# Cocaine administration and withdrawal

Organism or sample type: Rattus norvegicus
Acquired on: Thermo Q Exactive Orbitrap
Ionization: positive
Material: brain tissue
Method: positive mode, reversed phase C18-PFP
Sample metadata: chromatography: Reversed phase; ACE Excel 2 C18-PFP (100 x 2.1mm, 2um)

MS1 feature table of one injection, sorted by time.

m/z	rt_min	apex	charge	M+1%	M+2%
391.0	1.54	2.5e4	-	-	-
379.9	1.54	1.0e5	1	23	-
510.1	1.54	8.6e4	1	23	-
257.2	1.54	5.0e4	-	-	-
248.9	1.54	3.4e4	-	-	-
404.3	1.54	3.2e4	-	-	-
397.2	1.54	2.5e4	-	-	-
277.0	1.55	3.3e4	-	-	-
276.1	1.55	2.9e4	-	-	-
256.2	1.55	2.7e4	-	-	-
146.2	1.56	4.7e4	-	-	-
379.3	1.56	2.5e4	-	-	-
317.0	1.56	4.4e4	-	-	-
281.1	1.56	3.8e4	1	31	19
203.1	1.56	2.5e4	-	-	-
467.6	1.57	1.2e5	1	26	-
140.2	1.57	6.5e4	-	-	-
252.3	1.57	3.3e4	-	-	-
236.2	1.57	2.9e4	-	-	-
492.5	1.57	2.9e4	-	-	-
271.1	1.58	8.0e4	-	-	-
318.1	1.58	5.0e4	-	-	-
284.0	1.58	4.9e4	-	-	-
237.2	1.58	5.6e4	1	26	-
543.8	1.58	3.2e4	-	-	-
212.2	1.59	1.1e5	-	-	-
239.2	1.59	7.4e4	-	-	-
456.0	1.59	5.4e4	-	-	-
157.2	1.59	3.5e4	-	-	-
243.3	1.60	1.2e5	1	14	-
212.0	1.60	1.2e5	-	-	-
194.2	1.60	6.2e4	-	-	-
485.4	1.60	6.1e4	1	30	-
189.1	1.60	5.4e4	-	-	-
555.8	1.60	3.4e4	-	-	-
586.5	1.60	4.9e4	1	30	-
226.2	1.60	4.9e4	-	-	-
162.1	1.61	3.3e4	-	-	-
466.8	1.61	2.5e4	-	-	-
335.0	1.62	3.3e4	-	-	-
318.1	1.62	2.7e4	-	-	-
216.3	1.62	2.6e4	-	-	-
472.2	1.63	4.9e4	1	42	18
221.2	1.63	3.3e4	-	-	-
393.1	1.63	6.1e4	1	27	15
346.1	1.63	6.1e4	-	-	-
327.2	1.63	2.5e4	1	30	-
455.2	1.64	4.4e4	-	-	-
389.1	1.64	3.7e4	1	31	-
259.1	1.64	3.4e4	-	-	-
253.2	1.64	8.1e4	-	-	-
234.1	1.64	6.0e4	-	-	-
228.0	1.64	4.8e4	-	-	-
226.9	1.64	4.0e4	-	-	-
339.2	1.64	3.3e4	-	-	-
264.2	1.65	5.9e4	-	-	-
257.0	1.66	8.6e4	1	23	-
168.1	1.66	8.6e4	-	-	-
186.1	1.66	8.1e4	-	-	-
240.0	1.66	4.9e4	-	-	-
214.1	1.66	2.6e4	-	-	-
215.0	1.66	3.7e4	-	-	-
365.0	1.66	2.6e4	-	-	-
145.2	1.67	7.6e4	-	-	-
302.2	1.67	6.9e4	1	28	-
182.1	1.67	3.5e4	-	-	-
298.1	1.67	3.2e4	-	-	-
573.9	1.68	3.8e4	1	19	-
315.2	1.68	2.8e4	-	-	-
131.2	1.68	2.6e4	-	-	-
412.0	1.69	5.1e4	-	-	-
315.1	1.69	4.3e4	-	-	-
392.9	1.69	3.2e4	-	-	-
481.8	1.69	7.0e4	-	-	-
361.6	1.69	6.0e4	-	-	-
226.2	1.70	4.1e4	-	-	-
293.1	1.70	3.8e4	-	-	-
224.1	1.70	3.2e4	-	-	-
339.1	1.70	2.8e4	-	-	-
319.3	1.71	2.5e4	-	-	-
217.1	1.71	6.3e4	-	-	-
540.0	1.71	3.2e4	1	20	-
101.2	1.71	2.5e4	-	-	-
383.2	1.71	2.4e4	-	-	-
398.2	1.71	2.4e4	-	-	-
413.1	1.72	9.0e4	1	19	13
366.1	1.72	7.8e4	1	26	15
100.2	1.72	6.7e4	-	-	-
150.0	1.73	9.5e4	-	-	-
536.0	1.73	2.6e4	-	-	-
133.1	1.74	1.1e5	-	-	-
348.1	1.74	7.0e4	1	22	-
485.4	1.74	6.5e4	1	36	-
416.8	1.74	6.2e4	1	24	-
279.1	1.74	5.5e4	-	-	-
269.0	1.74	7.0e4	-	-	-
411.2	1.74	5.1e4	1	29	-
297.4	1.74	3.1e4	-	-	-
267.1	1.74	2.5e4	1	30	-
347.2	1.75	2.5e4	-	-	-
223.1	1.76	4.2e4	-	-	-
283.0	1.76	8.0e4	1	16	-
301.0	1.76	7.2e4	1	25	-
265.8	1.76	5.0e4	-	-	-
388.7	1.76	2.8e4	-	-	-
95.4	1.77	7.9e4	-	-	-
216.1	1.77	5.7e4	-	-	-
152.2	1.77	3.6e4	-	-	-
247.2	1.78	3.0e4	-	-	-
201.1	1.79	7.6e4	-	-	-
250.1	1.79	6.5e4	-	-	-
357.8	1.79	6.1e4	-	-	-
228.2	1.79	5.1e4	-	-	-
184.1	1.79	4.9e4	-	-	-
220.0	1.79	4.8e4	-	-	-
226.2	1.79	3.3e4	-	-	-
455.2	1.79	2.7e4	-	-	-
243.0	1.79	3.3e4	-	-	-
177.1	1.80	2.4e4	-	-	-
333.2	1.81	3.8e4	-	-	-
222.0	1.81	3.4e4	-	-	-
423.8	1.81	3.3e4	-	-	-
290.2	1.81	2.8e4	-	-	-
251.2	1.83	1.2e5	1	20	-
257.1	1.83	1.1e5	-	-	-
185.1	1.83	5.1e4	-	-	-
204.1	1.83	4.2e4	-	-	-
214.2	1.83	2.5e4	-	-	-
161.1	1.84	3.1e4	-	-	-
264.1	1.84	2.7e4	-	-	-
324.2	1.85	4.0e4	1	27	24
218.1	1.85	6.2e4	-	-	-
403.9	1.85	3.6e4	1	36	-
234.0	1.86	9.4e4	-	-	-
586.6	1.86	8.9e4	1	29	-
128.3	1.86	7.8e4	-	-	-
231.2	1.86	5.7e4	-	-	-
287.1	1.86	3.9e4	-	-	-
532.5	1.86	3.8e4	-	-	-
129.2	1.86	2.6e4	-	-	-
144.2	1.87	6.0e4	-	-	-
302.3	1.87	6.0e4	-	-	-
259.1	1.87	3.5e4	-	-	-
485.5	1.87	3.3e4	-	-	-
488.6	1.87	2.4e4	-	-	-
264.1	1.88	5.8e4	-	-	-
83.0	1.88	2.5e4	-	-	-
120.2	1.89	8.7e4	-	-	-
100.2	1.89	6.2e4	-	-	-
224.0	1.89	5.4e4	-	-	-
265.0	1.89	3.8e4	-	-	-
243.2	1.89	3.5e4	-	-	-
382.0	1.89	3.3e4	-	-	-
296.6	1.89	2.7e4	-	-	-
415.8	1.89	2.7e4	-	-	-
225.2	1.89	1.1e5	-	-	-
442.8	1.89	9.5e4	1	27	-
226.0	1.89	7.3e4	-	-	-
526.8	1.89	3.8e4	-	-	-
299.2	1.89	3.0e4	-	-	-
412.0	1.89	2.9e4	-	-	-
574.8	1.89	2.7e4	-	-	-
300.1	1.89	2.7e4	-	-	-
362.1	1.90	7.5e4	-	-	-
311.2	1.90	7.2e4	1	28	-
246.2	1.90	6.2e4	-	-	-
278.1	1.90	4.3e4	-	-	-
525.9	1.90	4.0e4	-	-	-
370.0	1.90	2.7e4	-	-	-
682.0	1.91	6.1e4	1	25	13
221.2	1.91	4.3e4	-	-	-
269.2	1.91	4.1e4	-	-	-
303.2	1.91	3.3e4	-	-	-
250.3	1.91	3.3e4	-	-	-
359.1	1.91	2.8e4	-	-	-
354.1	1.91	2.6e4	-	-	-
628.8	1.92	7.4e4	1	45	-
203.1	1.92	4.5e4	-	-	-
471.7	1.92	2.8e4	-	-	-
262.1	1.92	2.8e4	-	-	-
384.1	1.92	2.7e4	-	-	-
160.2	1.92	3.4e4	-	-	-
404.2	1.92	2.7e4	-	-	-
436.0	1.93	4.8e4	1	28	-
398.2	1.93	2.9e4	1	32	-
418.1	1.94	1.1e5	1	31	15
478.9	1.94	5.0e4	-	-	-
503.9	1.94	4.0e4	-	-	-
690.3	1.94	2.8e4	1	43	-
856.2	1.94	4.9e4	1	45	-
431.1	1.94	3.0e4	-	-	-
378.3	1.94	2.6e4	-	-	-
384.9	1.95	1.0e5	-	-	-
551.0	1.95	1.0e5	1	37	12
352.2	1.95	7.4e4	-	-	-
293.1	1.95	2.4e4	-	-	-
389.1	1.96	9.6e4	1	30	-
227.0	1.96	5.7e4	-	-	-
347.8	1.96	5.2e4	1	25	-
194.2	1.96	4.3e4	-	-	-
